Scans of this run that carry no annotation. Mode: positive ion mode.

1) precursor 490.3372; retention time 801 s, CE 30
BIG PEAKS, >40%: [59.060; 88.112]
MID-SIZE PEAKS, 10-40%: [175.242; 202.706; 431.892]

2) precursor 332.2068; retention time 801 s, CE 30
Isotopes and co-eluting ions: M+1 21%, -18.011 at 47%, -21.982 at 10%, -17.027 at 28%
BIG PEAKS, >40%: [73.912; 88.112; 115.076]
MID-SIZE PEAKS, 10-40%: [72.004]

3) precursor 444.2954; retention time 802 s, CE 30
BIG PEAKS, >40%: [51.601; 59.060; 88.112; 122.186; 133.121]

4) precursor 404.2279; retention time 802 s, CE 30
BIG PEAKS, >40%: [88.112]
MID-SIZE PEAKS, 10-40%: [59.060; 80.867; 159.823]

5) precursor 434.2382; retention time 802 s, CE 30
BIG PEAKS, >40%: [74.096; 88.112; 97.064; 99.044]
MID-SIZE PEAKS, 10-40%: [59.060; 99.036; 295.070]

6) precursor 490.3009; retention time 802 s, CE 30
BIG PEAKS, >40%: [88.112; 123.080; 173.845]
MID-SIZE PEAKS, 10-40%: [59.060; 165.130; 210.833]

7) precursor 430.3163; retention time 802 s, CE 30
BIG PEAKS, >40%: [59.060; 86.057; 88.112; 101.874; 102.128; 239.919]
MID-SIZE PEAKS, 10-40%: [190.921]

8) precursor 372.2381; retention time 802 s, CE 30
BIG PEAKS, >40%: [88.112]
MID-SIZE PEAKS, 10-40%: [69.083; 116.114; 311.322]

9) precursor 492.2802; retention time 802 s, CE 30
BIG PEAKS, >40%: [59.060; 88.112; 102.128]
MID-SIZE PEAKS, 10-40%: [265.281; 413.021]

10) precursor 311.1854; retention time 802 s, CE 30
BIG PEAKS, >40%: [55.821; 57.034]

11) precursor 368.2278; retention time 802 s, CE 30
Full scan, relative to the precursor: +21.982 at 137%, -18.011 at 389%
BIG PEAKS, >40%: [72.009; 301.734]

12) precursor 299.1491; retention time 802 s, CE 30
BIG PEAKS, >40%: [79.928; 83.119; 104.087; 178.135]

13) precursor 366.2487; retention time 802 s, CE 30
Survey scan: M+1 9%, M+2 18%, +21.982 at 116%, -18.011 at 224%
BIG PEAKS, >40%: [54.769; 57.201; 81.593; 101.728; 304.078]

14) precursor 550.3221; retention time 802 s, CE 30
BIG PEAKS, >40%: [156.078; 164.947; 342.226; 364.792]

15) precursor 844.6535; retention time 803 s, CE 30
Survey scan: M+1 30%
BIG PEAKS, >40%: [184.073]

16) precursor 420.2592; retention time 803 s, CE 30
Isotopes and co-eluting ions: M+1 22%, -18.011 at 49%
BIG PEAKS, >40%: [59.060; 88.112; 95.084; 128.022; 211.226; 279.159; 285.278]

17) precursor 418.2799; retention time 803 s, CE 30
BIG PEAKS, >40%: [88.112]
MID-SIZE PEAKS, 10-40%: [61.357; 72.351; 90.688; 100.215; 271.965]

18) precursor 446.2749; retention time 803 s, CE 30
BIG PEAKS, >40%: [88.112]
MID-SIZE PEAKS, 10-40%: [102.128; 263.199; 351.153]

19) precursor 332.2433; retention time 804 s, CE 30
BIG PEAKS, >40%: [57.968; 68.086; 74.889; 88.112; 123.081; 169.086; 189.039]
MID-SIZE PEAKS, 10-40%: [101.854]

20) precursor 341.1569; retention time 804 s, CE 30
BIG PEAKS, >40%: [50.365; 60.003; 89.261; 102.674; 103.522; 104.357; 105.276; 109.010; 162.622; 206.645; 341.155]

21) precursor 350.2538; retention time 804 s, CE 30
BIG PEAKS, >40%: [69.172; 91.000; 305.695]

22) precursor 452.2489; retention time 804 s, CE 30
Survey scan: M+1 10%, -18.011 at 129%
BIG PEAKS, >40%: [53.897; 89.060; 89.117; 99.044; 102.930; 133.086; 162.185; 239.150; 259.777; 263.727]

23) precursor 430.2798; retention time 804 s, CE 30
BIG PEAKS, >40%: [88.112]
MID-SIZE PEAKS, 10-40%: [59.060; 177.230; 268.966]

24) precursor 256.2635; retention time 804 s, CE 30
BIG PEAKS, >40%: [256.263]
MID-SIZE PEAKS, 10-40%: [126.116; 193.123; 232.151]

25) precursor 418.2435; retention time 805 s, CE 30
BIG PEAKS, >40%: [59.060; 88.112]
MID-SIZE PEAKS, 10-40%: [64.027; 74.097; 90.011; 166.791; 192.229; 202.028; 216.834; 245.882; 251.044]

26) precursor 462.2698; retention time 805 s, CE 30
BIG PEAKS, >40%: [59.060; 88.112; 102.127]
MID-SIZE PEAKS, 10-40%: [131.087; 191.102]

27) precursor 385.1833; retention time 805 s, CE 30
BIG PEAKS, >40%: [88.112; 97.064; 109.065; 239.132]

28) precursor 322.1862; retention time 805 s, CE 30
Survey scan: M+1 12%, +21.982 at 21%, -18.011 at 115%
BIG PEAKS, >40%: [61.406; 96.299; 134.027]

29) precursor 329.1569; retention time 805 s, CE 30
BIG PEAKS, >40%: [138.069; 253.065]

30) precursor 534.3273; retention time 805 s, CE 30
BIG PEAKS, >40%: [59.060; 62.969; 88.112; 404.214]
MID-SIZE PEAKS, 10-40%: [328.668]

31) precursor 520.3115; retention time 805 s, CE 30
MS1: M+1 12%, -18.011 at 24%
BIG PEAKS, >40%: [88.112; 97.065; 273.880; 360.374; 386.950]
MID-SIZE PEAKS, 10-40%: [381.282; 441.022]

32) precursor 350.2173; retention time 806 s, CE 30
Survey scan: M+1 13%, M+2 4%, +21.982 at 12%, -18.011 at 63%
BIG PEAKS, >40%: [54.939; 70.955; 76.972; 101.059; 123.080]

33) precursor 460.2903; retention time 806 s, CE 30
BIG PEAKS, >40%: [88.112; 102.128; 103.945; 119.085; 159.065; 383.320]
MID-SIZE PEAKS, 10-40%: [69.885]

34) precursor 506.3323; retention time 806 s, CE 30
BIG PEAKS, >40%: [88.112]
MID-SIZE PEAKS, 10-40%: [59.060; 97.065; 113.060]

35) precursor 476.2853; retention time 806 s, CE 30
BIG PEAKS, >40%: [88.112]
MID-SIZE PEAKS, 10-40%: [66.057; 102.128; 143.026; 411.944]

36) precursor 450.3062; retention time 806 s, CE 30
BIG PEAKS, >40%: [59.060; 88.112]
MID-SIZE PEAKS, 10-40%: [54.090; 67.379; 71.979; 99.670; 135.361; 184.555; 312.458]

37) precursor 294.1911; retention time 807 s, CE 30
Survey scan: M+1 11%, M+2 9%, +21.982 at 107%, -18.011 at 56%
BIG PEAKS, >40%: [146.121; 183.186; 201.808; 270.764]

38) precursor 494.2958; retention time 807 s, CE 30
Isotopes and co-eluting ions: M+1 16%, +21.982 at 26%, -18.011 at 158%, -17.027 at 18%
BIG PEAKS, >40%: [88.112; 98.096; 123.080; 316.339]

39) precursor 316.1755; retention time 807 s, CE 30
BIG PEAKS, >40%: [96.105; 102.092; 136.043]

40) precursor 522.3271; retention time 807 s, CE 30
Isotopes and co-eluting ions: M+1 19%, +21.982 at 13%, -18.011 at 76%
BIG PEAKS, >40%: [88.111; 97.065; 102.127; 195.848]

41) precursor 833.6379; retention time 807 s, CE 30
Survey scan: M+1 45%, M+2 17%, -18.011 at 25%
BIG PEAKS, >40%: [102.055; 589.557]
MID-SIZE PEAKS, 10-40%: [146.982; 200.812; 650.519; 707.565]

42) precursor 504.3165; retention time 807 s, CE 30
BIG PEAKS, >40%: [59.060; 88.112; 101.059; 102.128]
MID-SIZE PEAKS, 10-40%: [151.111; 227.759; 430.042]

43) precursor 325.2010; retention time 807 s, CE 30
BIG PEAKS, >40%: [126.928; 169.086]

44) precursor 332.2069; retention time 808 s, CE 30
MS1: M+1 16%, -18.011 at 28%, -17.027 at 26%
BIG PEAKS, >40%: [88.112; 101.060; 109.102; 169.087; 302.184]

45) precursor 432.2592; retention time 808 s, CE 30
BIG PEAKS, >40%: [88.112]
MID-SIZE PEAKS, 10-40%: [59.060; 102.127; 268.860]

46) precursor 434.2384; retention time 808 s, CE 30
BIG PEAKS, >40%: [74.096; 88.112; 90.919]
MID-SIZE PEAKS, 10-40%: [58.891; 179.214; 272.912]

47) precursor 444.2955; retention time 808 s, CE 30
BIG PEAKS, >40%: [59.060; 88.112; 102.128]
MID-SIZE PEAKS, 10-40%: [109.100; 276.809; 303.250]

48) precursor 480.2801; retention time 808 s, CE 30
BIG PEAKS, >40%: [59.060; 88.112; 339.290]
MID-SIZE PEAKS, 10-40%: [117.011; 271.803; 371.376; 471.389]

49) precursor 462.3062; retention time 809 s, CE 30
BIG PEAKS, >40%: [88.112; 102.127]
MID-SIZE PEAKS, 10-40%: [66.976; 97.065; 247.000; 458.988]

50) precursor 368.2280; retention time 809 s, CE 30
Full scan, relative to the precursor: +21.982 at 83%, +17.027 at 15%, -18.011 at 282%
BIG PEAKS, >40%: [54.067; 59.012; 64.969; 344.987]

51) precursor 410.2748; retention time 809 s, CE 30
BIG PEAKS, >40%: [80.224; 88.112; 123.080; 170.482; 270.630]

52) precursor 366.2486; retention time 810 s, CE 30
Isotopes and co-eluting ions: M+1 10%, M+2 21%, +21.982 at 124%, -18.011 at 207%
BIG PEAKS, >40%: [56.363; 63.122; 176.229; 218.348]

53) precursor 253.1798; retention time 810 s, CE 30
BIG PEAKS, >40%: [52.729; 54.550; 182.244]

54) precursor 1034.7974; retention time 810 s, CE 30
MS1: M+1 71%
BIG PEAKS, >40%: [184.170; 368.353; 1034.799]
MID-SIZE PEAKS, 10-40%: [123.117; 202.108; 651.528; 733.604; 934.705]
SMALL PEAKS, <10%: [166.159; 285.184; 302.194; 385.268; 628.350; 747.644]

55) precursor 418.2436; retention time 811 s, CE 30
BIG PEAKS, >40%: [59.060; 74.096; 88.112]
MID-SIZE PEAKS, 10-40%: [319.234]

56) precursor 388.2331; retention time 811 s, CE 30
BIG PEAKS, >40%: [88.112]
MID-SIZE PEAKS, 10-40%: [74.097; 342.389]

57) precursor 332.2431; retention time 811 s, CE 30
BIG PEAKS, >40%: [64.384; 71.181; 88.112; 98.830; 147.717; 224.547; 289.789; 311.430]

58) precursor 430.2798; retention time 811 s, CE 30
BIG PEAKS, >40%: [88.112]
MID-SIZE PEAKS, 10-40%: [53.921; 112.018; 278.245]

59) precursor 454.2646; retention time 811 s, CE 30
BIG PEAKS, >40%: [88.112; 210.892; 348.303]

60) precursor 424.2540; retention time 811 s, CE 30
BIG PEAKS, >40%: [89.060; 110.139; 134.885; 215.233; 239.149; 374.094]

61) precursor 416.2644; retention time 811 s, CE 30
BIG PEAKS, >40%: [88.112]
MID-SIZE PEAKS, 10-40%: [120.090; 269.257; 414.698]

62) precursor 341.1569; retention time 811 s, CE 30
BIG PEAKS, >40%: [75.890; 116.847; 116.936; 177.866; 225.050]

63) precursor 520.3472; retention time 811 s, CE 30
BIG PEAKS, >40%: [71.790; 88.111; 102.055; 250.253]
MID-SIZE PEAKS, 10-40%: [55.704; 60.144; 92.393; 121.565]

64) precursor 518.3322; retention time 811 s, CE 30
BIG PEAKS, >40%: [59.061; 88.112; 368.352]
MID-SIZE PEAKS, 10-40%: [73.021; 85.064; 102.127]

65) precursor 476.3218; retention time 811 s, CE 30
BIG PEAKS, >40%: [59.061; 88.112]
MID-SIZE PEAKS, 10-40%: [60.915; 104.080]

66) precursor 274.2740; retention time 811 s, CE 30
BIG PEAKS, >40%: [274.273]
MID-SIZE PEAKS, 10-40%: [113.060; 132.889; 179.169; 239.131]

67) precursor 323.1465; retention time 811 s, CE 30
BIG PEAKS, >40%: [51.108; 61.282; 69.139; 77.549; 85.050; 176.254; 191.657; 207.190; 323.149]

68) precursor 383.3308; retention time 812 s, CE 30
BIG PEAKS, >40%: [383.330]
MID-SIZE PEAKS, 10-40%: [66.044; 103.967; 249.304]

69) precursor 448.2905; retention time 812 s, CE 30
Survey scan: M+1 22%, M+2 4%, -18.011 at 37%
BIG PEAKS, >40%: [88.112]
MID-SIZE PEAKS, 10-40%: [59.061; 102.128; 258.762]

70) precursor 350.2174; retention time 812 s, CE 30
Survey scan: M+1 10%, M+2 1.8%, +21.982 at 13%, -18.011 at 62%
BIG PEAKS, >40%: [52.141; 59.029; 92.773]

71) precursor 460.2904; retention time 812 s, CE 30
BIG PEAKS, >40%: [59.061; 88.112; 102.127; 119.085; 159.065; 383.314]
MID-SIZE PEAKS, 10-40%: [128.917; 322.667]

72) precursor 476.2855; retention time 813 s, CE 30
BIG PEAKS, >40%: [59.060; 74.096; 88.112; 317.690]

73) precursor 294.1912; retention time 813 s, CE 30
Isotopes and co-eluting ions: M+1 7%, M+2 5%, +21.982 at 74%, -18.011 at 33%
BIG PEAKS, >40%: [58.678; 71.152]

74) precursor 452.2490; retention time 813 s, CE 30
BIG PEAKS, >40%: [68.082; 133.086; 177.115; 239.149; 355.170]

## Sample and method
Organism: Caenorhabditis elegans
Acquired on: Thermo Orbitrap ID-X Tribrid
Material: whole worms (day 1 adults)
Method: positive mode lipidomics, C18
Time: day 1 adult
Medium: NGM plates with OP50, 51 mM NaCl
Genotype: osm-8(dr170) mutant
Sample: sample source: C.Elegans tissue
Title: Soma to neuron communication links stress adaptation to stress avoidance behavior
